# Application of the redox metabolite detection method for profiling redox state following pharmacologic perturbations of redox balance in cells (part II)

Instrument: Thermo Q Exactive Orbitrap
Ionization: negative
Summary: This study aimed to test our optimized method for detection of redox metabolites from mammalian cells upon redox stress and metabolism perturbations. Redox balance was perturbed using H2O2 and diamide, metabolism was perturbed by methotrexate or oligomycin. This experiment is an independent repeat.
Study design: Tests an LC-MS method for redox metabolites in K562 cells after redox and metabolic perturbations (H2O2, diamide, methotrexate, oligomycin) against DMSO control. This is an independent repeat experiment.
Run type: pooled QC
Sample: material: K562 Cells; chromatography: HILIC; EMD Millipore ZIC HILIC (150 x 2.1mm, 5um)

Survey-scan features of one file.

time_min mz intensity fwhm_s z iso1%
9.75 254.078 7.6e4 6 - -
9.78 131.083 8.5e5 11 - -
9.78 174.089 7.3e5 11 - -
9.78 351.094 3.7e5 12 - -
9.78 481.041 2.5e5 14 - -
9.78 284.054 1.1e5 9 - -
9.78 357.155 1.1e5 11 - -
9.78 239.140 7.8e4 11 - -
9.78 247.094 7.0e4 4 - -
9.78 239.060 6.7e4 6 - -
9.78 232.083 6.5e4 6 - -
9.78 337.129 6.5e4 6 - -
9.78 257.981 6.5e4 6 - -
9.78 278.999 6.1e4 11 - -
9.78 229.060 6.0e4 4 - -
9.78 309.019 5.8e4 4 - -
9.78 307.988 5.8e4 4 - -
9.78 464.992 5.7e4 4 - -
9.80 343.092 1.1e5 11 - -
9.82 300.049 2.5e5 13 - -
9.82 233.155 2.2e5 123 - -
9.82 536.030 1.3e5 28 - -
9.82 473.081 8.1e4 18 - -
9.82 307.115 7.0e4 6 - -
9.82 303.012 6.2e4 15 - -
9.82 379.070 5.6e4 6 - -
9.85 267.072 6.9e5 13 1 15
9.85 869.193 3.6e5 9 - -
9.85 119.035 2.9e5 45 - -
9.85 308.063 2.0e5 12 - -
9.85 152.989 1.8e5 13 - -
9.85 157.087 1.7e5 71 - -
9.85 481.542 1.5e5 15 2 46
9.85 235.122 1.3e5 171 - -
9.85 353.054 1.1e5 13 - -
9.85 301.066 1.0e5 6 - -
9.85 154.994 8.5e4 13 - -
9.85 334.072 8.4e4 11 - -
9.85 334.126 8.4e4 6 - -
9.85 487.127 8.3e4 12 - -
9.85 224.083 8.1e4 6 - -
9.85 508.056 8.0e4 5 - -
9.85 185.118 7.9e4 52 - -
9.85 376.042 5.6e4 15 - -
9.87 307.060 1.7e5 13 - -
9.89 412.065 4.9e5 10 1 17
9.89 160.062 3.9e5 11 - -
9.89 386.067 3.2e5 13 - -
9.89 459.066 2.9e5 12 1 25
9.89 286.051 2.7e5 11 - -
9.89 252.022 2.5e5 6 - -
9.89 315.097 2.4e5 9 - -
9.89 304.043 2.2e5 11 - -
9.89 153.990 2.0e5 13 - -
9.89 304.047 2.0e5 11 - -
9.89 381.543 2.0e5 6 - -
9.89 179.046 2.0e5 11 - -
9.89 105.997 1.6e5 11 - -
9.89 145.051 1.6e5 99 - -
9.89 503.005 1.5e5 11 - -
9.89 708.107 1.5e5 11 - -
9.89 198.986 1.5e5 37 - -
9.89 132.025 1.3e5 11 - -
9.89 287.050 1.3e5 9 - -
9.89 330.045 1.3e5 11 - -
9.89 628.072 9.4e4 11 - -
9.89 257.982 9.4e4 6 - -
9.89 76.237 9.3e4 9 - -
9.89 506.096 7.7e4 6 - -
9.89 388.094 7.6e4 13 - -
9.89 454.572 6.8e4 11 - -
9.89 228.205 6.7e4 13 - -
9.91 375.038 3.7e5 13 - -
9.91 260.071 3.1e5 10 1 17
9.91 443.105 7.8e4 11 - -
9.92 272.054 8.7e5 11 1 10
9.92 391.034 4.6e5 10 1 15
9.92 123.999 4.5e5 19 - -
9.92 197.057 4.3e5 13 - -
9.92 137.041 4.1e5 13 - -
9.92 346.057 3.1e5 19 1 19
9.92 226.084 2.8e5 14 - -
9.92 108.004 2.2e5 26 - -
9.92 393.049 2.1e5 12 1 23
9.92 185.112 2.1e5 174 - -
9.92 203.050 1.8e5 15 - -
9.92 154.997 1.7e5 11 - -
9.92 277.057 1.7e5 18 - -
9.92 177.092 1.5e5 60 - -
9.92 125.766 1.4e5 11 - -
9.92 374.042 1.4e5 16 - -
9.92 342.557 1.3e5 12 2 62
9.92 491.129 1.1e5 10 - -
9.92 189.004 1.1e5 17 - -
9.92 390.037 1.1e5 13 - -
9.92 239.060 9.6e4 11 - -
9.92 350.050 8.9e4 11 - -
9.92 270.073 8.5e4 9 - -
9.92 97.041 8.2e4 9 - -
9.92 320.063 7.4e4 11 - -
